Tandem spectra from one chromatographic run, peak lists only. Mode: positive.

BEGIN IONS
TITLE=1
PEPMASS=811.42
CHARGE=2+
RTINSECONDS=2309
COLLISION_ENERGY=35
308.12 6
666.05 28
666.84 8
679.76 41
680.43 64
681.34 4
722.65 18
723.56 6
727.39 6
728.11 6
736.29 52
736.97 100
737.96 4
780.33 3
788.09 21
788.95 5
793.41 15
994.43 6
995.45 3
1065.38 11
1066.35 10
1164.46 22
1165.44 22
1166.53 6
1221.43 13
1222.48 14
1223.42 4
END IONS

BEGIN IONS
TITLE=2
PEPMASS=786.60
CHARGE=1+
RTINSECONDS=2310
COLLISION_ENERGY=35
311.73 9
425.45 5
443.35 5
502.35 100
506.34 42
520.32 7
523.53 3
524.34 34
603.64 5
644.36 3
673.41 6
709.99 7
731.87 7
764.57 10
767.32 4
767.98 7
END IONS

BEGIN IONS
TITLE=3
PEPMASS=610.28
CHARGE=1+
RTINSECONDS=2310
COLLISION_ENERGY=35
174.11 4
195.14 19
236.24 10
365.19 14
366.17 5
368.19 12
397.21 100
398.22 23
434.21 3
436.20 13
448.12 100
449.14 23
577.24 24
578.25 9
592.19 3
END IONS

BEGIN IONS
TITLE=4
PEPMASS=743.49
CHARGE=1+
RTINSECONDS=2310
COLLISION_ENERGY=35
311.45 11
315.33 5
335.29 12
367.42 3
373.10 3
404.82 4
472.35 3
571.43 100
601.92 4
607.21 27
608.16 4
646.24 15
647.01 8
650.03 8
655.93 23
656.80 4
666.42 11
679.66 10
680.28 5
684.31 14
693.50 51
694.38 10
707.36 5
722.15 8
723.35 5
725.27 14
END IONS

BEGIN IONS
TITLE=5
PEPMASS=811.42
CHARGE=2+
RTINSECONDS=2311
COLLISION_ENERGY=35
665.68 11
666.40 18
671.41 4
680.03 79
680.97 15
722.18 8
722.95 15
727.67 4
728.45 4
736.57 100
737.37 22
787.77 6
788.48 13
793.11 9
793.83 5
994.35 6
1065.33 9
1066.46 9
1164.46 19
1165.46 14
1166.53 4
1221.36 8
1222.41 12
1223.44 4
END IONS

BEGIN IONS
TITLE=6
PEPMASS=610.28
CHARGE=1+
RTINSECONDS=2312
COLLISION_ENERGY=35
174.16 4
195.09 16
224.27 3
236.13 9
365.16 14
366.15 5
368.11 12
397.20 92
398.19 25
436.10 12
448.19 100
449.27 23
577.16 20
578.20 11
END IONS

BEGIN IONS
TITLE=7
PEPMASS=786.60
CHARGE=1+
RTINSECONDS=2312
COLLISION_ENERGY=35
359.32 5
367.88 9
443.21 6
502.42 34
506.27 100
522.16 10
524.41 69
603.71 5
653.55 6
742.07 24
END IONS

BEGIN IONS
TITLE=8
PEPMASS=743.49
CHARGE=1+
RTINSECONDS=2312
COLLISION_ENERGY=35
363.31 3
511.29 5
524.45 4
571.44 100
589.45 4
606.27 4
607.22 14
608.48 11
646.85 15
655.14 5
655.86 18
679.99 7
693.49 36
694.35 4
725.19 12
728.78 6
END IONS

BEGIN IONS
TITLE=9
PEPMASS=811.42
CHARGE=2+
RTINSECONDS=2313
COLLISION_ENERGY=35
308.23 3
665.80 10
666.52 15
671.44 6
679.73 33
680.34 45
681.05 10
722.61 20
723.49 5
727.75 6
736.59 100
737.49 20
788.20 14
788.98 5
793.29 7
794.06 6
994.38 5
995.41 4
1065.33 8
1066.36 7
1164.46 20
1165.45 20
1166.53 5
1221.45 11
1222.44 10
1223.56 5
END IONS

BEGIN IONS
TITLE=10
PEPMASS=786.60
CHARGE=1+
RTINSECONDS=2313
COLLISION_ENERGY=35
283.40 6
443.15 19
502.31 38
506.30 94
520.49 13
523.30 10
524.43 100
571.56 11
644.70 9
654.23 7
740.13 34
767.97 4
END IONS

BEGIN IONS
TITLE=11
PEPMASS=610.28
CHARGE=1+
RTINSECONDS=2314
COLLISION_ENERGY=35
174.13 4
195.13 20
236.16 9
365.17 14
366.19 5
368.21 10
397.16 94
398.16 23
434.22 3
436.12 11
437.07 3
448.15 100
449.15 24
577.24 22
578.28 10
592.27 3
END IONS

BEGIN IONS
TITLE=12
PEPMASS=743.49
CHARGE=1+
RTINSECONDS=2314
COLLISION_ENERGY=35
308.33 4
311.36 4
317.14 6
335.22 7
407.27 5
483.87 3
571.39 100
607.22 35
608.29 23
640.80 4
649.79 9
656.00 23
656.90 8
666.94 5
679.81 5
684.46 11
693.37 48
694.00 21
705.29 3
725.36 16
727.59 8
END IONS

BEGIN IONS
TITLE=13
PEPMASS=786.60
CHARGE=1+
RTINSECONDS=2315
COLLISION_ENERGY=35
321.36 7
438.68 9
457.17 8
502.39 100
506.32 24
520.37 6
524.36 86
603.03 9
603.65 4
688.46 4
728.35 4
730.22 7
767.94 9
END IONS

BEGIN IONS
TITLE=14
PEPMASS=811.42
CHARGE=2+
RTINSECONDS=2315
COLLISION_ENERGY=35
308.19 5
421.27 3
456.11 4
533.43 3
538.20 3
555.29 3
666.11 40
666.86 6
671.93 4
679.73 53
680.33 59
680.95 19
722.36 12
723.03 22
727.67 9
736.24 66
736.84 100
737.46 33
788.06 19
788.79 6
793.44 10
794.24 5
994.32 8
995.43 5
1065.39 18
1066.44 12
1164.45 26
1165.41 27
1166.40 12
1221.48 13
1222.48 13
1223.45 6
END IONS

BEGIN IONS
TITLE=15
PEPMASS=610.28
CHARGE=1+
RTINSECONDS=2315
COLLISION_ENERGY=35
174.06 4
195.12 18
224.15 4
236.10 9
365.23 14
366.29 5
368.14 11
397.22 100
398.22 23
436.13 11
448.15 93
449.25 22
577.19 20
578.31 9
592.19 3
END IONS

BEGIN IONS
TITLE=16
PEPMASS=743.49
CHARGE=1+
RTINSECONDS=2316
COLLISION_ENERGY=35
215.53 4
308.28 4
311.41 7
317.18 9
448.50 5
571.53 69
604.86 3
607.15 41
608.26 16
609.35 3
645.87 4
646.66 7
647.26 5
655.94 100
679.96 6
683.89 18
684.75 22
693.45 70
694.42 5
707.26 6
722.44 10
725.33 20
727.80 14
END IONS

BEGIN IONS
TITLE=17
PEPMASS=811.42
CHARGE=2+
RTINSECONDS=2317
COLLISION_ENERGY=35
308.29 3
665.78 11
666.52 20
680.10 73
680.99 15
722.62 20
723.43 4
727.59 7
728.47 4
736.62 100
737.44 18
788.16 14
788.99 4
793.03 7
793.76 5
994.32 5
995.44 4
1065.36 8
1066.43 5
1164.45 19
1165.44 16
1166.40 6
1221.50 11
1222.56 12
END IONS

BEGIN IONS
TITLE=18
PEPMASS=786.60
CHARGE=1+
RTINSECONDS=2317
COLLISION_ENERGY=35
301.02 14
373.24 16
443.07 29
459.09 10
501.34 3
502.42 100
504.33 15
506.19 69
524.21 35
623.88 4
645.00 10
666.18 17
701.55 18
740.56 6
END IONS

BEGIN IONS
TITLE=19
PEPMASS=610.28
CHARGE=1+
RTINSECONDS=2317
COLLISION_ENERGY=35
195.12 17
224.26 3
236.21 8
348.19 3
365.22 11
366.30 5
368.15 10
397.21 94
398.26 23
436.06 14
448.16 100
449.27 22
577.21 23
578.31 10
END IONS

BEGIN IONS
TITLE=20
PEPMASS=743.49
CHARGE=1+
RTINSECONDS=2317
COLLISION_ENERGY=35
260.90 4
272.30 4
280.20 4
311.22 3
315.14 6
335.36 6
364.31 3
474.06 4
493.81 6
501.95 4
522.32 4
522.95 4
535.16 7
538.26 4
547.46 5
571.43 100
585.73 6
607.37 23
608.38 15
611.15 8
646.14 6
647.42 7
655.85 28
656.74 5
667.19 5
673.66 5
679.54 4
680.34 6
684.23 21
685.04 12
693.26 24
694.10 33
714.42 3
717.62 6
718.28 6
725.21 14
END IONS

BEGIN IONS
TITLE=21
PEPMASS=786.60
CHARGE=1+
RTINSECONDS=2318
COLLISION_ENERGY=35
293.91 6
352.07 14
354.06 21
393.57 13
443.55 7
447.54 11
487.54 5
493.87 6
500.18 11
502.30 71
505.96 12
506.62 16
520.32 38
524.15 100
524.87 10
560.41 4
603.55 12
645.39 14
674.41 7
681.28 14
687.43 12
769.43 17
END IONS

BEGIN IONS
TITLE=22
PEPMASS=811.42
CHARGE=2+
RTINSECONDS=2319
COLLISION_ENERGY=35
308.23 3
666.03 23
666.97 3
679.70 33
680.45 44
722.61 17
723.55 4
727.64 7
736.55 100
737.42 14
788.08 15
788.88 4
793.12 8
793.88 5
994.36 4
995.38 3
1065.42 7
1066.47 6
1164.40 19
1165.43 14
1166.53 4
1221.49 11
1222.39 9
1223.54 4
END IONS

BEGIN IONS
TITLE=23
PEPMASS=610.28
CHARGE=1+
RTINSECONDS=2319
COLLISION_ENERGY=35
195.12 17
224.11 3
236.20 9
365.20 13
366.29 5
368.17 11
397.20 95
398.25 29
434.21 3
436.17 10
437.21 3
448.15 100
449.18 28
577.20 22
578.31 10
592.22 3
END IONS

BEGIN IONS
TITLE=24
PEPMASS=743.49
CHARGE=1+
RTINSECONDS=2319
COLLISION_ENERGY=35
229.01 5
315.28 6
317.22 6
334.99 5
480.11 3
571.42 100
602.30 8
607.29 33
646.30 22
655.84 54
656.72 14
680.41 5
682.68 5
690.67 3
693.44 17
694.28 11
725.14 13
END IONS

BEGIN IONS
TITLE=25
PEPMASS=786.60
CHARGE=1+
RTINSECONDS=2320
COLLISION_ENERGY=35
484.32 7
502.37 100
506.40 35
524.38 67
603.65 29
660.49 7
END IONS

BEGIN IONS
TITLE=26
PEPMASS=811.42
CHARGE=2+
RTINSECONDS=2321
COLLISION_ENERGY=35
308.27 3
666.05 24
666.88 3
679.80 39
680.53 43
722.29 8
723.05 11
727.66 6
736.56 100
737.44 17
788.07 17
792.99 6
793.99 4
994.41 5
1065.36 8
1066.35 6
1164.44 19
1165.45 11
1166.39 5
1221.42 10
1222.52 9
END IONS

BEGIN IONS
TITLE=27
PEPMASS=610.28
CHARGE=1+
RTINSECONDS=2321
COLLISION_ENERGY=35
174.19 3
195.13 18
236.13 10
365.15 14
366.19 5
368.21 10
369.29 3
397.15 96
398.29 24
436.02 14
448.15 100
449.18 23
577.21 22
578.33 8
END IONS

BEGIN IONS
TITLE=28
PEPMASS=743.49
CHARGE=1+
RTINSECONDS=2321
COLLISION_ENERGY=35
237.08 4
290.17 4
311.10 7
317.19 10
335.30 10
438.45 9
449.33 3
470.61 4
571.28 100
602.76 3
607.25 19
608.59 9
617.17 4
646.41 14
655.76 54
656.72 8
666.01 8
679.82 10
685.15 5
687.76 30
693.52 49
694.26 10
699.47 3
707.53 3
725.07 5
END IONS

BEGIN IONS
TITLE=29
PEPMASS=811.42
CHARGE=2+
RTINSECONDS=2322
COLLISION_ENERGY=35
308.22 3
666.02 26
666.86 5
680.05 66
680.96 9
722.80 22
727.74 5
736.56 100
737.44 17
788.05 16
788.89 5
793.54 11
994.34 5
995.39 5
1065.31 9
1066.40 7
1164.50 20
1165.53 19
1166.49 4
1221.42 10
1222.48 10
1223.44 3
END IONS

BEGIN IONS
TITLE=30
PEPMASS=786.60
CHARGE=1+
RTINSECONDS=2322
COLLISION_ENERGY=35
313.09 14
376.91 13
502.44 100
506.42 93
520.52 9
524.45 42
525.35 17
601.85 19
603.60 39
629.18 35
663.14 26
END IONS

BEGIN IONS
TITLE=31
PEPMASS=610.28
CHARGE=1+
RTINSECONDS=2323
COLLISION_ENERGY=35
174.23 4
195.08 18
236.21 9
365.22 14
366.21 4
368.18 9
397.24 100
398.29 24
434.12 3
436.12 12
437.19 4
448.18 99
449.22 26
577.22 21
578.21 10
592.23 3
END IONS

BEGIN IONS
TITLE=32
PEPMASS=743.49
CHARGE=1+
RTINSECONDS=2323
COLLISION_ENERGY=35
311.42 4
315.45 6
335.16 3
448.21 6
571.46 100
607.24 31
608.36 15
609.31 7
647.69 4
655.89 32
680.11 16
680.83 5
684.22 19
689.28 6
693.36 37
694.35 4
707.13 4
712.24 3
725.16 25
END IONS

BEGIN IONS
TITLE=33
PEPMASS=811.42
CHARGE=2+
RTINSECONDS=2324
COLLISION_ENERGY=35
308.30 4
665.70 11
666.47 14
680.05 74
680.92 11
722.30 9
722.99 12
727.71 6
736.54 100
737.42 20
788.05 13
788.93 3
793.17 8
793.90 5
994.38 4
995.39 4
1065.40 11
1066.38 7
1164.45 19
1165.49 16
1166.55 7
1221.44 11
1222.42 9
END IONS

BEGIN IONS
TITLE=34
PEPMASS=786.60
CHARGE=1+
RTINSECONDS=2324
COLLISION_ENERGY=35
406.15 4
411.08 21
502.39 93
506.34 26
520.58 9
524.38 100
534.27 6
549.56 4
571.74 17
603.26 6
626.41 13
662.99 6
726.55 5
END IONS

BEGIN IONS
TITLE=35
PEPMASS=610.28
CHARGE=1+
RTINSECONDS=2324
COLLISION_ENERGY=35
174.26 3
195.09 16
236.16 9
365.20 14
366.34 4
368.17 11
397.22 95
398.21 23
436.13 13
448.20 100
449.28 19
577.20 22
578.32 9
592.18 3
END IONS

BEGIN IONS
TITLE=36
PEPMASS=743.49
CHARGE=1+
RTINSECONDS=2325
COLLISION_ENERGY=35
308.19 3
311.45 4
317.23 8
335.48 5
395.38 9
404.28 5
407.48 4
489.28 8
571.42 100
584.35 5
607.24 26
608.31 16
646.04 9
646.75 18
656.04 20
656.97 6
672.07 6
684.29 13
693.59 52
713.41 3
725.15 9
END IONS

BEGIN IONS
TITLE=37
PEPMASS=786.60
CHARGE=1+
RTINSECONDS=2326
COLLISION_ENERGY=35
502.32 63
504.22 8
506.44 100
508.99 5
524.20 65
594.36 22
603.38 17
645.24 7
647.54 14
680.45 11
751.33 6
END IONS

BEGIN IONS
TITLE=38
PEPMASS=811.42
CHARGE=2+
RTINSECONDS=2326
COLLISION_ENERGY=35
308.20 4
665.74 12
666.42 14
679.73 34
680.40 42
722.26 9
723.01 12
727.59 7
736.58 100
737.43 18
787.76 10
788.54 12
793.15 8
793.91 6
994.37 4
1065.37 10
1066.49 8
1164.45 22
1165.45 14
1166.44 7
1221.51 10
1222.57 8
END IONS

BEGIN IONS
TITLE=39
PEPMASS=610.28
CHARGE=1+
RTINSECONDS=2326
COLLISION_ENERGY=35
195.18 17
236.17 9
365.21 14
366.27 5
368.23 11
397.20 98
398.29 21
434.30 3
436.11 13
448.16 100
449.17 21
577.24 24
578.25 8
592.26 3
END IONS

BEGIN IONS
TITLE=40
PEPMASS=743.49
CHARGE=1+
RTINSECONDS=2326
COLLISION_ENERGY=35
243.48 3
261.35 4
311.28 6
313.55 3
315.17 7
317.29 7
335.23 8
407.43 6
465.03 5
501.62 4
571.35 100
589.45 8
607.23 54
608.15 12
609.63 7
646.39 31
655.42 14
656.25 25
679.82 9
684.13 18
685.06 9
693.53 85
694.51 15
724.92 10
725.61 3
726.34 9
728.22 6
END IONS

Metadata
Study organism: Spinacia oleracea
Acquired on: LTQ-FT (Thermo Fisher Scientific)
Sample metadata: tissue: leaf; cultivar: Kurohaminstarland; treatment: normal film; organism: Spinacia oleracea
